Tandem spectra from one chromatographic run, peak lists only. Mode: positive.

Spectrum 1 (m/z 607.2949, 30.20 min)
{"MZ": [216.944, 323.177, 413.259],
 "relInt": [14.90, 14.42, 100.00]}

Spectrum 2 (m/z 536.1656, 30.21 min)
{"MZ": [147.066, 149.045, 167.055, 221.084, 223.064, 239.095, 281.051, 299.062, 326.966, 341.018, 344.977, 359.029, 415.037],
 "relInt": [4.60, 54.54, 12.29, 12.11, 10.22, 6.23, 76.12, 100.00, 6.65, 9.86, 22.86, 15.28, 44.82]}

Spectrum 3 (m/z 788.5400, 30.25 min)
{"MZ": [183.970, 603.554, 770.523],
 "relInt": [11.51, 100.00, 16.11]}

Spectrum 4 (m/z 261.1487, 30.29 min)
{"MZ": [126.056, 129.100, 133.174, 134.036, 139.050, 147.094, 149.102, 161.097, 171.120, 173.028, 177.128, 185.056, 189.157, 191.075, 201.232, 202.146, 203.112, 215.183, 217.045, 218.140, 219.219, 229.172, 229.837, 233.267, 234.214, 242.199, 243.206, 244.203],
 "relInt": [7.79, 14.34, 5.50, 5.02, 7.42, 9.56, 7.67, 4.84, 11.18, 6.44, 15.17, 8.41, 8.71, 15.14, 38.57, 12.38, 16.15, 21.34, 14.60, 6.37, 51.90, 16.17, 7.79, 24.34, 8.86, 6.29, 100.00, 10.49]}

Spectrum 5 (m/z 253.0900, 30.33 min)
{"MZ": [146.993, 151.193, 153.139, 165.071, 175.026, 179.141, 193.149, 194.991, 197.134, 207.176, 210.998, 217.223, 235.165, 236.113],
 "relInt": [4.24, 7.76, 5.54, 5.26, 4.68, 4.98, 10.75, 45.48, 6.90, 4.52, 58.59, 13.43, 100.00, 5.80]}

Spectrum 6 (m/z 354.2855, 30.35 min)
{"MZ": [103.031, 175.035, 267.034, 336.397, 337.200],
 "relInt": [100.00, 74.80, 5.76, 11.36, 36.67]}

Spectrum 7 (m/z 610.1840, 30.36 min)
{"MZ": [149.045, 167.055, 221.084, 239.095, 267.000, 281.052, 285.010, 299.062, 344.976, 355.070, 400.985, 415.037, 418.996],
 "relInt": [17.31, 4.48, 29.27, 12.61, 4.68, 14.67, 28.78, 18.59, 4.31, 100.00, 11.54, 8.42, 6.96]}

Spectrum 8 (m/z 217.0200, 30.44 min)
{"MZ": [115.092, 129.076, 140.022, 147.006, 155.007, 157.036, 163.138, 171.210, 173.078, 173.926, 175.041, 175.972, 183.220, 185.198, 199.058, 200.131],
 "relInt": [4.85, 9.47, 4.89, 8.01, 48.17, 100.00, 4.28, 5.31, 77.59, 8.22, 10.34, 79.15, 4.54, 4.46, 80.62, 13.39]}

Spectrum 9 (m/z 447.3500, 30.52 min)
{"MZ": [85.085, 99.120, 141.046, 149.054, 289.057, 307.091, 329.317, 335.291, 384.201, 387.265, 388.297, 402.273, 403.205, 429.329, 430.231, 431.060],
 "relInt": [19.96, 16.61, 63.33, 9.06, 100.00, 30.32, 4.91, 4.66, 6.54, 6.37, 9.27, 23.77, 6.51, 35.91, 9.63, 52.78]}

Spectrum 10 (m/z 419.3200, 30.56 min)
{"MZ": [71.096, 127.056, 149.026, 155.078, 167.110, 195.047, 265.290, 274.050, 275.102, 293.101, 307.150, 345.142, 356.297, 359.161, 361.246, 363.148, 373.330, 374.248, 377.237, 383.108, 401.232, 402.238, 410.790],
 "relInt": [6.57, 67.19, 15.95, 4.32, 4.95, 4.40, 13.99, 6.09, 100.00, 34.23, 5.36, 5.70, 8.26, 5.72, 10.02, 8.10, 5.08, 10.44, 4.96, 7.09, 50.29, 16.56, 4.52]}

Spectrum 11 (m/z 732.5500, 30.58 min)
{"MZ": [183.974, 184.832, 329.270, 620.431, 634.580, 672.511, 674.428, 686.872, 714.574, 715.592],
 "relInt": [100.00, 5.04, 4.28, 9.50, 5.07, 7.31, 5.37, 5.29, 21.07, 16.82]}

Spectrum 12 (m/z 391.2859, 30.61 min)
{"MZ": [113.074, 148.971, 167.018, 233.112, 261.006, 279.102],
 "relInt": [34.69, 100.00, 21.58, 4.99, 24.63, 97.95]}

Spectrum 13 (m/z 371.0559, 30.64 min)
{"MZ": [129.042, 147.012, 194.984, 241.115, 259.167, 268.711, 295.001, 310.909, 328.987, 329.847, 353.006, 355.067],
 "relInt": [10.93, 8.58, 20.32, 8.97, 39.04, 6.38, 12.02, 9.59, 100.00, 4.14, 25.73, 33.15]}

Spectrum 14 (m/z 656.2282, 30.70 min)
{"MZ": [206.966, 222.970, 355.008, 370.336, 371.089, 389.171, 445.094, 592.511, 593.206, 637.653, 638.527, 639.409],
 "relInt": [7.25, 26.68, 32.25, 4.58, 100.00, 5.24, 39.21, 7.86, 40.14, 6.45, 10.96, 5.81]}

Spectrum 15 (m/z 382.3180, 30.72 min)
{"MZ": [103.027, 123.055, 175.088, 322.372, 323.244, 324.378, 337.189, 341.026, 346.367, 347.294, 364.260, 365.163],
 "relInt": [100.00, 4.66, 67.97, 4.44, 26.10, 5.97, 33.89, 16.63, 5.64, 4.18, 58.01, 21.06]}

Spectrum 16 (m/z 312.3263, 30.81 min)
{"MZ": [138.059, 152.169, 153.083, 165.087, 183.013, 210.140, 225.103, 234.175, 238.161, 239.155, 240.966, 249.093, 252.308, 266.072, 267.095, 269.015, 270.172, 271.050, 276.185, 277.210, 284.220, 294.170, 295.281],
 "relInt": [4.62, 9.73, 5.54, 4.04, 10.85, 6.11, 7.59, 5.29, 9.79, 4.88, 4.29, 7.22, 4.05, 4.17, 41.57, 5.50, 8.95, 8.86, 24.59, 8.41, 10.49, 100.00, 43.61]}

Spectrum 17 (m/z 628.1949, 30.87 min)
{"MZ": [269.172, 297.200, 341.261, 342.314, 354.931, 371.158, 411.328, 445.219, 453.528, 505.344, 523.336, 529.476, 547.421, 564.397, 565.511, 571.176, 593.225, 609.827, 610.507, 611.559],
 "relInt": [7.07, 5.06, 100.00, 44.21, 5.47, 6.18, 5.26, 4.29, 5.55, 5.89, 4.82, 10.13, 9.51, 8.75, 14.78, 4.19, 8.54, 11.27, 17.79, 15.11]}

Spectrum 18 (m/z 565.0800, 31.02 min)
{"MZ": [235.196, 371.112, 393.329, 417.342, 453.228, 465.782, 477.073, 489.211, 491.175, 503.545, 505.309, 507.519, 518.409, 519.387, 529.512, 546.497, 547.368, 548.331],
 "relInt": [4.69, 100.00, 5.36, 5.87, 5.15, 5.55, 19.69, 6.16, 7.01, 5.21, 11.88, 4.29, 5.18, 5.61, 5.42, 17.82, 49.83, 14.12]}

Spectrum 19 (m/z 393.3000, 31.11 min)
{"MZ": [113.142, 114.080, 125.117, 137.170, 148.987, 149.985, 150.988, 154.924, 183.015, 233.141, 239.192, 261.187, 263.110, 279.031, 280.084, 281.160, 293.287, 296.164, 309.077, 321.326, 330.156, 333.068, 335.151, 347.332, 351.154, 357.247, 375.319, 376.229],
 "relInt": [21.14, 7.57, 5.50, 6.05, 17.17, 38.24, 10.60, 74.26, 6.03, 11.21, 18.32, 8.88, 6.80, 10.18, 10.82, 44.60, 8.66, 5.48, 5.65, 8.43, 5.86, 12.93, 13.70, 6.87, 10.24, 12.19, 100.00, 13.54]}

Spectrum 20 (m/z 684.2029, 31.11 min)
{"MZ": [133.086, 149.045, 167.055, 177.113, 221.084, 223.064, 225.043, 239.095, 267.001, 281.052, 285.010, 299.062, 324.987, 341.018, 355.070, 359.029, 400.985, 418.996, 429.089, 475.003],
 "relInt": [16.65, 32.42, 6.30, 5.51, 38.55, 7.90, 28.56, 15.45, 4.94, 11.20, 22.20, 17.42, 4.70, 67.29, 58.94, 100.00, 14.97, 8.00, 34.96, 5.90]}

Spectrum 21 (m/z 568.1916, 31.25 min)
{"MZ": [371.116, 463.271, 481.231, 487.283, 505.337, 508.148, 519.093, 523.424, 524.043, 549.589, 550.353, 551.373, 559.329],
 "relInt": [26.64, 6.24, 6.31, 5.16, 23.22, 5.44, 100.00, 41.04, 4.60, 6.61, 28.39, 13.94, 5.18]}

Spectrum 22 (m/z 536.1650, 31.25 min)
{"MZ": [149.045, 167.055, 221.084, 223.064, 239.095, 281.051, 299.062, 326.966, 341.018, 344.977, 359.029, 415.037],
 "relInt": [55.47, 12.81, 12.37, 10.42, 5.69, 76.37, 100.00, 6.04, 10.99, 24.63, 15.03, 43.95]}

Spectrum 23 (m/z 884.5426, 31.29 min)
{"MZ": [97.930, 106.991, 182.868, 184.073, 230.056, 270.031, 282.993, 319.763, 357.913, 437.355, 465.227, 513.233, 514.065, 533.216, 759.053, 797.507],
 "relInt": [4.07, 4.42, 4.85, 30.30, 4.34, 5.38, 4.81, 6.20, 4.24, 4.69, 5.63, 15.70, 4.86, 4.11, 4.80, 100.00]}

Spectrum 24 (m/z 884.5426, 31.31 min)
{"MZ": [600.314, 699.605, 797.526, 799.054, 825.007, 866.737],
 "relInt": [4.64, 15.87, 100.00, 7.50, 5.14, 25.37]}

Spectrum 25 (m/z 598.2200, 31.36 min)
{"MZ": [371.106, 372.149, 373.114, 505.186, 519.992, 521.177],
 "relInt": [12.01, 7.76, 28.25, 8.03, 7.12, 100.00]}

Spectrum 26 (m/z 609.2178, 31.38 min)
{"MZ": [257.099, 325.198, 355.105, 367.405, 381.361, 419.263, 446.381, 455.497, 490.962, 509.452, 511.400, 515.689, 528.086, 533.292, 535.063, 537.347, 545.771, 546.672, 549.266, 550.428, 551.410, 563.508, 564.586, 573.313, 576.752, 590.633, 591.402, 592.469],
 "relInt": [14.66, 12.78, 100.00, 12.38, 12.34, 12.70, 19.14, 12.73, 12.80, 15.20, 21.38, 20.36, 30.61, 16.39, 27.44, 12.51, 19.34, 34.50, 54.00, 15.41, 34.88, 46.22, 81.25, 27.64, 12.52, 47.81, 94.56, 37.31]}

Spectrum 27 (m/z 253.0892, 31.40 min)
{"MZ": [139.155, 169.142, 175.062, 177.061, 191.221, 193.139, 195.043, 207.224, 211.084, 217.200, 225.254, 235.188],
 "relInt": [5.19, 7.25, 5.19, 4.25, 4.03, 14.01, 66.46, 14.45, 63.13, 27.76, 4.61, 100.00]}

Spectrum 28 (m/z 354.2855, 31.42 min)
{"MZ": [103.004, 175.031, 266.934, 309.215, 336.122, 337.132],
 "relInt": [100.00, 75.63, 13.34, 4.19, 9.29, 38.26]}

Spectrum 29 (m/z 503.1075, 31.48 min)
{"MZ": [147.066, 149.045, 167.055, 221.084, 239.095, 281.052, 299.062, 326.966, 341.019, 344.977, 359.029, 415.037],
 "relInt": [6.97, 100.00, 20.85, 18.86, 8.32, 58.79, 69.04, 11.96, 12.66, 47.44, 17.71, 36.67]}

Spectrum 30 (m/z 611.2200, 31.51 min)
{"MZ": [149.045, 221.084, 222.085, 239.095, 240.096, 268.000, 281.052, 282.052, 285.010, 286.010, 299.062, 300.062, 345.978, 355.070, 356.071, 400.985, 401.984, 415.037, 416.039, 419.994],
 "relInt": [20.35, 31.08, 14.83, 14.84, 4.68, 4.26, 11.26, 10.50, 26.12, 22.03, 17.50, 11.77, 5.79, 65.82, 100.00, 5.46, 11.38, 4.02, 11.55, 5.82]}

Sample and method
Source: Mus musculus
MS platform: LTQ Orbitrap Velos
Sample: method: lipidomics LC-MS/MS positive mode, LTQ Orbitrap Velos; time: 2 days; material: lung
Study: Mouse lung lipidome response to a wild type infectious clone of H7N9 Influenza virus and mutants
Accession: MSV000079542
